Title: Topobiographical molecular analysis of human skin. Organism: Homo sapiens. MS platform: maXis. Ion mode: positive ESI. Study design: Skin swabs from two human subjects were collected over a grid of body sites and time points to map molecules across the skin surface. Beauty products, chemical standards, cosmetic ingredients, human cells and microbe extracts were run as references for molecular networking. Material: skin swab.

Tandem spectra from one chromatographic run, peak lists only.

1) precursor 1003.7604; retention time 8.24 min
115.1107	27
117.0896	10
173.1529	100
174.1570	11
175.1322	16
231.1941	79
232.1980	10
233.1735	11
289.2368	28
291.2158	7
347.2761	15
906.6729	9
911.6192	13
1003.7518	11

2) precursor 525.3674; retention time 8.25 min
115.1109	10
173.1533	19
214.1530	14
243.1743	15
272.1945	10
513.3672	21
513.8703	37
514.3726	26
514.8740	9
521.8823	56
522.3842	100
522.8859	66
523.3870	13
525.3631	39

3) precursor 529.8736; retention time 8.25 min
173.1522	32
231.1931	12
247.0430	13
251.1612	23
307.1018	13
309.2043	26
338.2220	15
484.3600	14
484.8615	13
511.3960	14
521.3552	50
521.8556	34
527.3925	76
529.8685	100

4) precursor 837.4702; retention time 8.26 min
115.0742	4
173.1541	10
214.1542	4
239.0853	5
272.1959	4
717.5131	20
718.5135	12
735.5201	5
736.5302	11
737.5269	6
749.4158	6
757.5630	4
835.5965	4
837.4607	100

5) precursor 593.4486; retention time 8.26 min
102.0683	9
133.0852	12
137.1313	6
155.0990	9
177.1088	8
458.7845	8
524.3636	10
524.8507	7
525.8600	6
584.9270	19
585.4301	20
585.9330	10
591.4333	10
593.4408	100

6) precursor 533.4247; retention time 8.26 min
117.0903	20
173.1508	29
191.0170	17
347.1354	18
486.8499	14
521.8560	16
524.9034	32
525.4055	33
529.8659	23
530.3497	33
530.8635	17
531.3452	25
531.8407	22
533.4221	100

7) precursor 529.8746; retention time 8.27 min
115.1119	12
173.1528	47
231.1973	11
251.1628	26
280.1802	11
289.2381	10
309.7077	11
521.3546	51
521.8596	34
522.3546	17
524.9053	16
525.4088	11
526.3657	11
529.8688	100

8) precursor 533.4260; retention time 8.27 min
173.1523	25
521.3540	15
521.8577	21
524.9104	51
525.4104	20
525.9161	25
526.4165	12
529.8599	27
530.3633	38
530.8487	44
531.3400	40
531.8397	24
531.8835	12
533.4191	100

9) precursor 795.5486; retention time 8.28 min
117.0921	8
233.1696	7
283.1126	8
366.1429	7
384.9198	6
673.4861	24
674.4876	12
675.4777	7
713.5351	9
714.5628	8
758.0405	6
791.5998	7
793.4359	100
795.5390	17

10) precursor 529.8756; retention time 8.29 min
115.1082	17
117.0902	14
173.1532	33
191.0230	16
233.1749	16
251.1605	19
309.2028	15
338.2236	23
511.3859	19
521.3555	61
521.8594	25
522.3563	27
524.9045	16
529.8681	100

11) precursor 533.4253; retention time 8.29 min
115.1104	15
173.1527	19
191.0016	14
305.0913	15
521.8610	37
522.3613	24
525.4111	22
530.3414	35
530.3677	41
530.8397	34
530.8670	38
531.3355	46
531.8379	51
533.4226	100

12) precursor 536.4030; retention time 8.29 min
117.0878	27
173.1508	30
231.1946	26
510.8882	39
513.8663	29
524.8992	20
525.4091	21
532.8454	21
533.3451	38
533.4227	57
533.8506	44
533.9184	79
534.4203	49
536.3976	100

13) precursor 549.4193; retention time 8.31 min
133.0852	11
141.1154	7
177.1096	8
227.1266	10
246.1414	6
342.3067	7
511.3985	8
521.8461	7
540.8989	47
541.4019	11
543.3779	10
543.8861	6
547.4046	8
549.4140	100

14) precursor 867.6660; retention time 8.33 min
115.0763	3
115.1101	14
117.0890	6
159.1361	3
173.1532	25
175.1297	4
215.1240	4
231.1945	5
233.1719	8
255.1525	5
291.2151	4
427.3014	3
853.5574	3
867.6567	100

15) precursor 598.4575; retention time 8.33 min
117.0892	8
118.0902	8
157.1268	13
215.1665	9
233.1716	8
398.3952	8
524.3615	8
589.9415	28
590.4403	19
590.9426	11
592.4208	9
596.4197	13
596.4967	53
598.4516	100

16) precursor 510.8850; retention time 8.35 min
115.1109	44
117.0905	21
173.1526	100
174.1553	15
214.1548	22
231.1938	39
233.1729	25
243.1752	25
269.7184	34
270.2193	14
272.1957	15
289.2340	20
298.7390	28
510.8898	87

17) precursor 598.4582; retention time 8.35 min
117.0894	9
157.1220	17
175.1319	7
233.1732	7
348.7621	7
495.3410	5
589.9378	42
590.4416	22
590.9367	10
592.9149	6
593.4138	4
596.4142	6
596.5103	18
598.4507	100

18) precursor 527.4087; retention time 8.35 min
115.1105	3
155.1075	3
229.1400	6
274.2544	2
339.2866	3
493.3882	4
518.8861	8
519.3906	5
521.3556	6
521.8610	8
524.3604	100
524.8609	90
525.3627	32
525.8638	12

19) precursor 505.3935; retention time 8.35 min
115.1107	28
117.0901	54
133.0854	17
173.1526	52
175.1317	55
233.1739	37
291.2143	27
349.2569	17
407.2939	23
496.8751	98
497.3755	74
499.3504	28
499.8556	27
505.3884	100

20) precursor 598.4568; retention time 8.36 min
115.0740	4
157.1219	13
215.1627	5
233.1705	6
264.1797	4
579.4764	4
589.9410	30
590.4434	17
590.9471	10
592.4170	6
595.9145	5
596.4156	4
596.5093	12
598.4518	100

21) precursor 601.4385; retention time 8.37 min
115.0745	9
157.1211	16
215.1609	11
233.1719	8
290.7207	10
291.2283	8
589.9384	28
590.4404	25
592.4150	14
593.4143	11
598.4519	87
598.9528	84
599.4537	49
601.4365	100

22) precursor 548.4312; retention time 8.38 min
115.1099	15
173.1523	23
214.1527	7
231.1931	8
233.1737	10
269.7191	10
272.1975	8
385.7979	7
539.9123	62
540.4136	36
540.9121	16
542.3913	22
542.8908	12
548.4263	100

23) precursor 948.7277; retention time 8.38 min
133.0826	4
141.1106	2
177.1130	3
221.1338	2
229.1071	2
273.2041	2
354.2274	2
865.5534	2
873.1799	2
931.6995	3
932.7063	3
946.7067	4
947.1631	3
948.7186	100

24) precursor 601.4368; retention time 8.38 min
115.0741	8
157.1215	17
233.1743	9
261.7053	10
589.9397	29
590.4391	31
590.9440	13
591.4349	8
592.4156	17
592.9174	14
598.4506	82
598.9524	99
599.4516	29
601.4316	100

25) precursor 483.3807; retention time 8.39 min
133.0889	15
169.1908	8
173.1525	12
340.2047	19
341.3363	9
466.3321	9
474.8635	86
475.3652	54
475.8587	25
477.3387	29
477.8406	25
480.3469	9
481.3614	37
483.3759	100

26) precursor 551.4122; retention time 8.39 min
173.1525	22
214.1535	13
231.1952	17
243.1754	13
539.9103	46
540.4128	58
540.9131	23
542.3903	33
542.8914	13
543.3910	15
548.4236	43
548.9241	70
549.4246	43
551.4042	100

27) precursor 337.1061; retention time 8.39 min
125.0917	4
125.1327	6
170.1555	5
195.1786	5
199.1876	5
212.1969	5
223.2320	4
240.2322	5
296.2921	9
297.3015	4
303.3052	5
321.3120	15
335.1787	4
337.1037	100

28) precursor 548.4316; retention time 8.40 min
115.1118	12
117.0898	8
173.1525	28
231.1954	12
233.1732	6
269.7167	6
298.7383	10
327.7597	10
539.9118	61
540.4134	42
540.9153	11
542.3862	16
542.8900	10
548.4266	100

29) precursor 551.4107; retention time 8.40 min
117.0908	13
173.1524	45
231.1925	24
243.1750	12
272.1961	21
539.9098	57
540.4150	47
540.9144	26
542.3914	37
542.8912	25
548.4258	70
548.9277	89
549.4277	33
551.4059	100

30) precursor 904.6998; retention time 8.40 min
115.1084	3
117.0942	2
133.0827	3
253.2127	2
269.7318	2
309.1880	3
310.1905	3
341.3411	2
441.2693	2
887.6657	8
888.6655	6
889.6808	2
901.6317	2
904.6929	100

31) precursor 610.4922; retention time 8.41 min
125.0984	11
131.0970	9
144.1164	9
173.1533	20
187.0979	9
239.1548	9
313.3008	12
339.3275	13
578.5048	12
593.4532	11
594.4556	13
596.5253	19
608.4623	11
610.4857	100

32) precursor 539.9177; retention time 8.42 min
115.1107	57
117.0902	31
173.1526	74
214.1550	17
231.1945	33
232.1974	16
233.1729	37
269.7182	42
289.2380	21
298.7386	33
301.2144	14
327.7628	19
347.2782	21
539.9116	100

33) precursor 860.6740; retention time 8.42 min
115.1111	7
173.1530	11
175.1318	6
214.1530	3
231.1935	7
233.1739	5
241.1999	8
243.1725	3
269.7177	6
270.2195	4
298.7354	4
843.6428	8
844.6368	4
860.6661	100

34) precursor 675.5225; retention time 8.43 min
95.0855	6
111.1163	6
171.1368	6
291.2208	8
295.6957	6
302.1994	7
337.0983	9
393.3002	6
569.9353	6
619.5232	7
673.4277	7
673.4724	7
673.9769	8
675.5154	100

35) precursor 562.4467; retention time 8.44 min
173.1511	13
231.1902	7
233.1757	7
550.8755	8
553.9271	30
554.4293	15
554.9254	7
558.8922	8
559.3914	13
559.8606	15
559.8901	19
560.3835	8
560.8679	6
562.4413	100

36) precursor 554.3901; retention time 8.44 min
115.1110	10
173.1526	16
214.1536	12
231.1938	8
243.1740	10
272.1961	10
542.3895	24
542.8905	32
543.3947	25
550.9037	70
551.4049	100
551.9064	93
552.4098	24
554.3843	42

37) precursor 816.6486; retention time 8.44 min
133.0859	6
265.1651	5
309.1873	3
330.7272	2
341.3547	3
351.1990	2
374.2752	2
397.2411	3
429.2371	5
605.5046	3
799.6110	14
800.6116	5
814.6226	4
816.6403	100

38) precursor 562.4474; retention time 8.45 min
173.1529	10
231.1939	5
540.4189	6
550.3730	4
550.8796	5
551.3768	9
553.9269	16
554.4310	9
558.8895	15
559.3868	18
559.8865	14
560.3627	12
560.8671	4
562.4413	100

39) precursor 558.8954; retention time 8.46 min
115.1110	20
116.1152	8
117.0886	10
173.1519	32
231.1952	13
309.2028	15
539.9101	9
550.3763	44
550.8818	51
551.3841	11
553.9269	22
554.4294	11
555.3878	9
558.8918	100

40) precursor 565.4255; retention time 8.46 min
117.0908	11
173.1532	21
233.1722	10
540.4165	10
553.9252	26
554.4299	20
561.8692	16
562.3690	18
562.4398	71
562.8675	8
562.9409	100
563.3672	10
563.4439	38
565.4191	72

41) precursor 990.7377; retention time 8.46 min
200.1709	8
227.1989	9
230.1556	10
231.1865	12
289.2346	9
349.2644	10
355.0661	8
643.9200	8
845.5317	9
890.6920	9
949.6815	10
950.6830	12
988.7151	9
990.7269	100

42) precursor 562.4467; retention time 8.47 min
115.1112	8
173.1522	14
231.1924	5
550.8787	10
551.3882	5
553.9268	24
554.4274	10
554.9288	5
558.8918	11
559.3868	15
559.8898	13
560.3638	9
560.8722	5
562.4426	100

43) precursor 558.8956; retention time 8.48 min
115.1108	10
117.0903	9
173.1548	23
231.1965	10
247.0481	9
251.1640	10
309.2029	8
365.1452	9
550.3821	36
550.8792	31
551.3779	12
553.9291	21
554.4297	9
558.8907	100

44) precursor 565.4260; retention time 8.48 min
117.0907	11
173.1537	20
175.1324	10
539.9160	13
553.9232	15
554.4289	41
554.9293	10
561.8668	11
562.3676	21
562.4407	100
562.8690	14
562.9428	92
563.4443	67
565.4198	73

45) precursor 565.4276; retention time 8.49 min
173.1537	12
174.1548	10
233.1717	12
540.4106	15
553.9265	36
554.4300	22
554.9308	14
561.8731	15
562.3718	14
562.4412	90
562.8724	13
562.9432	90
563.4449	49
565.4208	100

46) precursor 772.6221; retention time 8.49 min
101.0984	12
117.0893	24
159.1339	22
173.1516	52
175.1316	27
227.2000	17
228.2081	15
231.1932	25
232.1890	20
233.1745	43
291.2121	15
463.3602	15
753.5742	13
772.6140	100

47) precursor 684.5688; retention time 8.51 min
117.0920	5
133.0854	9
265.1671	6
309.1964	4
341.3316	7
342.3470	6
385.3705	5
415.2524	6
550.3896	5
580.4781	4
667.5312	31
668.5373	7
669.5389	7
684.5601	100

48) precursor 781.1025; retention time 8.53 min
115.1101	10
117.0890	8
173.1513	28
174.1591	4
175.1315	4
231.1965	6
269.7318	3
289.2364	4
337.1105	4
375.3495	4
553.3839	3
772.0739	9
772.5772	8
781.0963	100

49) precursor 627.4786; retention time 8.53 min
117.0915	9
157.1199	9
215.1658	8
233.1809	8
331.2614	6
553.3802	14
553.8808	10
618.9622	18
619.4546	10
619.9677	10
621.4269	8
624.9453	8
625.4479	11
627.4738	100

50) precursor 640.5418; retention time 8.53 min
115.1105	4
133.0853	7
177.1142	6
178.1172	5
250.1784	4
265.1626	5
341.3428	8
371.2255	8
385.3600	4
535.4451	4
623.5072	53
624.5115	23
625.5172	5
640.5335	100

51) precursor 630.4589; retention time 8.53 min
117.0903	11
157.1224	38
273.2020	9
290.7218	11
553.3796	15
553.8834	13
618.9612	15
619.4584	25
621.4319	21
621.9315	11
627.4713	100
627.9747	96
628.4150	12
628.4725	67

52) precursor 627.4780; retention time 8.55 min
117.0908	4
157.1215	12
233.1732	7
264.1834	4
331.2485	4
553.3804	4
618.9559	16
619.4614	13
619.9589	8
624.5442	4
624.9427	10
625.4516	7
625.9375	5
627.4743	100

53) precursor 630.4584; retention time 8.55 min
157.1212	22
175.1355	7
215.1658	10
233.1743	11
235.1582	6
553.3799	7
618.9571	14
619.4609	16
619.9590	9
621.4361	9
627.4731	100
627.9742	58
628.4754	55
630.4525	76

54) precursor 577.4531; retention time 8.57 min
115.1101	9
117.0904	14
173.1532	21
214.1531	7
231.1960	9
233.1716	15
269.7170	14
298.7381	11
299.2383	7
568.9346	45
569.4350	27
569.9352	11
571.9106	17
577.4471	100

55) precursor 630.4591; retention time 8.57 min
115.0734	7
157.1203	16
215.1642	7
233.1745	8
273.2072	7
618.9575	26
619.4619	26
619.9609	8
621.4371	10
621.9411	6
627.4704	81
627.9744	73
628.4746	43
630.4531	100

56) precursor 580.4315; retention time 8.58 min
115.1100	17
117.0899	13
173.1524	30
175.1315	12
231.1946	15
233.1734	23
568.9325	22
569.4320	36
571.4069	16
571.9095	15
577.4472	48
577.9481	64
578.4478	28
580.4246	100

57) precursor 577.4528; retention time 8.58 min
115.1111	10
117.0902	6
173.1529	16
214.1541	5
231.1941	7
233.1747	7
269.7175	8
272.1946	5
298.7386	10
568.9326	31
569.4349	16
569.9375	6
571.4102	6
577.4473	100

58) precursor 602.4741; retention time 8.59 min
117.0877	10
131.0651	13
167.1344	15
191.1553	9
253.2158	10
255.2319	12
294.2072	10
309.7461	10
334.2474	11
469.1862	10
593.4205	12
596.4465	10
599.5118	11
602.4654	100

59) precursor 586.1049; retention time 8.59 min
173.1516	33
233.1735	26
272.1967	32
578.7722	40
579.1055	56
580.4273	52
580.7591	47
581.0930	47
582.4047	46
582.9037	75
583.4057	74
583.9063	29
584.4503	36
586.0975	100

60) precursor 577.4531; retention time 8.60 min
115.1111	7
117.0907	5
173.1529	14
231.1948	7
233.1737	5
269.7178	7
298.7401	6
327.7602	4
568.9333	41
569.4343	23
569.9365	10
571.4109	9
571.9111	5
577.4473	100

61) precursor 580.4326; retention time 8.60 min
115.1110	17
117.0897	14
173.1527	46
231.1945	18
269.7183	13
298.7375	13
568.9338	47
569.4344	39
569.9351	16
571.4104	29
577.4462	79
577.9487	93
578.4498	45
580.4260	100

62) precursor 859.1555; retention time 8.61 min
115.1107	18
117.0913	12
173.1525	36
174.1543	6
175.1299	6
231.1944	27
233.1722	19
289.2377	10
291.2169	8
298.7387	10
330.2377	6
347.2784	8
405.3220	8
859.1443	100

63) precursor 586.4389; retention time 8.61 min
117.0896	20
173.1518	23
298.7394	13
578.7739	36
579.1067	26
580.4275	39
580.7591	17
581.0934	16
582.9050	78
583.4064	59
583.9097	26
584.4459	24
584.7820	27
586.4347	100

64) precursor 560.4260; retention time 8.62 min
115.1110	46
117.0907	60
173.1525	100
175.1319	53
203.1634	19
231.1941	58
233.1729	49
291.2164	37
349.2570	23
407.2958	15
425.3110	16
523.3896	16
557.4377	49
558.4427	36

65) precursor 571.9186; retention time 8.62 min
115.1107	37
117.0904	31
173.1525	100
175.1319	23
231.1949	48
233.1735	40
243.1762	34
269.7192	29
272.1966	25
298.7393	27
568.9327	61
569.4351	81
569.9361	34
571.9127	28

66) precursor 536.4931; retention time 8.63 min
115.1100	43
117.0883	26
173.1491	28
175.1281	13
185.1369	13
189.1476	12
231.1961	24
233.1745	26
291.2206	13
491.4289	39
492.4295	31
533.3782	32
534.3893	14
536.4891	100

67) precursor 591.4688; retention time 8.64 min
117.0882	8
173.1531	8
231.1927	4
289.2375	3
568.9339	4
579.3975	5
582.9484	12
583.4507	13
583.9540	4
587.9129	9
588.0800	5
588.4108	13
588.9067	7
591.4636	100

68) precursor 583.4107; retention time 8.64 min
115.1109	7
173.1527	13
214.1536	8
231.1953	6
243.1746	8
272.1959	7
571.4111	11
571.9137	17
572.4139	8
579.9247	59
580.4271	100
580.9293	60
581.4297	20
583.4057	33

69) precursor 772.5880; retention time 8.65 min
115.1111	22
117.0904	31
173.1525	64
174.1560	8
175.1333	13
231.1943	43
233.1733	15
269.7196	17
289.2363	24
291.2184	10
298.7412	9
347.2743	14
443.8386	9
772.5826	100

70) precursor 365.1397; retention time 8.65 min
243.1073	6
350.7411	3
363.2800	4
365.1349	100

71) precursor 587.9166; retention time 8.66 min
115.1105	13
117.0898	7
173.1518	11
233.1734	8
579.3965	18
579.9012	16
580.4100	8
581.0954	5
582.4023	6
582.9473	17
583.4525	5
584.4066	7
586.1028	16
587.9136	100

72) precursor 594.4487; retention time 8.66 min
115.1113	8
117.0904	8
173.1523	12
231.1933	7
233.1713	6
568.9349	5
582.9488	12
583.4510	16
583.9516	8
591.3895	8
591.4646	98
591.9651	100
592.4686	58
594.4415	61

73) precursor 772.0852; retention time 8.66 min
115.1117	13
117.0902	13
173.1526	44
175.1315	13
231.1928	22
232.1993	10
233.1756	20
269.7202	16
327.7595	13
347.2787	8
356.7800	8
385.8018	8
386.3112	9
772.0813	100

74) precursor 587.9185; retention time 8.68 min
117.0916	8
173.1523	17
231.1936	7
233.1743	6
579.3953	29
579.8963	19
580.4111	8
581.0950	10
582.9500	19
583.4503	5
583.9062	6
584.4099	14
586.0978	12
587.9134	100

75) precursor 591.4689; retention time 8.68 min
115.1108	5
173.1525	8
231.1929	4
579.8989	3
580.3978	3
582.9481	12
583.4515	9
583.9564	4
587.9090	6
588.4110	15
588.9102	7
589.4013	4
589.8801	4
591.4630	100

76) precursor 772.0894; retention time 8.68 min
115.1103	25
117.0901	15
173.1528	33
175.1321	16
231.1941	20
233.1726	16
269.7165	11
289.2357	12
291.2143	11
327.7572	17
328.2657	14
356.7804	12
582.4114	15
772.0808	100

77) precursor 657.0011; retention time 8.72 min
157.1205	17
337.2742	41
339.2893	26
340.2905	19
582.4039	30
582.9014	24
601.5175	29
602.5153	26
619.5280	42
620.5307	19
637.5348	24
647.9805	21
648.4840	22
656.9928	100

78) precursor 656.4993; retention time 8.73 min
117.0915	8
157.1223	7
215.1616	6
233.1703	5
582.3979	15
582.8984	10
619.5444	6
647.9823	8
648.4767	8
649.4741	5
653.9619	6
654.4594	7
654.6243	5
656.4904	100

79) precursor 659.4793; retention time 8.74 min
157.1221	23
175.1317	7
233.1747	7
295.1861	7
582.4064	16
582.9114	7
647.9782	15
648.4837	9
648.9795	7
650.4580	12
656.4916	79
656.9968	100
657.4966	42
659.4728	78

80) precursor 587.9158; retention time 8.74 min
115.1091	10
117.0892	15
173.1515	23
231.1957	13
233.1731	9
579.3972	24
579.9022	14
580.4197	25
580.7591	16
581.0959	9
582.9504	12
584.4537	9
586.1000	41
587.9114	100

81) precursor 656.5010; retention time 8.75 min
117.0888	4
157.1208	8
233.1719	5
273.2010	3
290.7208	4
389.2944	3
647.9824	6
648.4837	10
648.9835	3
649.4927	4
653.9586	6
654.4586	7
654.9625	5
656.4951	100

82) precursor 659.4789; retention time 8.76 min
99.0796	7
115.0739	9
157.1203	23
158.1255	8
215.1593	13
495.2639	15
582.4070	11
647.9772	12
648.4891	14
650.4582	15
656.4938	87
656.9956	74
657.4962	55
659.4732	100

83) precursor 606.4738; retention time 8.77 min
115.1112	6
117.0893	6
173.1535	8
231.1951	3
233.1733	4
269.7159	6
289.2382	2
298.7370	3
327.7602	2
597.9541	25
598.4535	14
598.9557	6
600.4333	6
606.4673	100

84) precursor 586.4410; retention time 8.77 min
117.0901	30
173.1520	27
233.1739	18
269.7183	23
578.7748	29
579.1082	39
580.4246	50
580.7624	44
582.9017	82
583.4039	64
583.9052	29
584.4499	25
584.7826	28
586.4338	100

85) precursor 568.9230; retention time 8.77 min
115.1109	47
117.0896	28
173.1530	100
175.1314	18
231.1945	39
233.1733	59
243.1760	18
269.7182	33
270.2217	13
272.1968	16
289.2355	18
291.2182	16
298.7385	25
301.2198	19

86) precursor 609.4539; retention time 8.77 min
117.0899	11
173.1529	21
231.1949	9
269.7199	9
597.9545	24
598.4564	23
598.9577	13
599.4550	8
600.4340	12
600.9342	10
606.4685	97
606.9688	100
607.4713	53
609.4476	94

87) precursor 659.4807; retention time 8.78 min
115.0756	6
157.1209	19
158.1246	8
233.1706	6
295.1833	7
495.2615	15
551.3262	9
647.9790	11
648.9970	13
650.4535	7
656.4946	93
656.9954	100
657.4946	49
659.4741	81

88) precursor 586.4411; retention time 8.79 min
117.0905	14
173.1528	35
233.1736	18
301.2169	14
578.7686	27
579.1080	22
580.4248	27
580.7596	32
581.0935	34
582.9058	14
583.4060	24
584.4478	45
584.7778	33
586.4344	100

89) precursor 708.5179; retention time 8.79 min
233.1798	13
327.0774	50
365.1361	16
383.1378	46
384.1405	26
439.1992	65
440.2091	26
495.2695	25
496.2673	12
663.4564	88
664.4538	44
705.5175	13
706.4813	16
708.5077	100

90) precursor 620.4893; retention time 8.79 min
115.1105	10
117.0893	10
173.1545	8
174.1593	6
291.2139	8
598.4518	9
611.9660	9
612.9752	6
616.9260	15
617.4353	14
617.9332	6
618.4277	12
618.5128	8
620.4872	100

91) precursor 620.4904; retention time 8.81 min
115.1102	5
159.1335	3
185.1169	3
231.1920	3
269.7179	4
597.9584	4
611.9770	8
612.4685	5
612.9705	6
616.9378	9
617.4341	11
617.9242	13
618.4305	12
620.4843	100
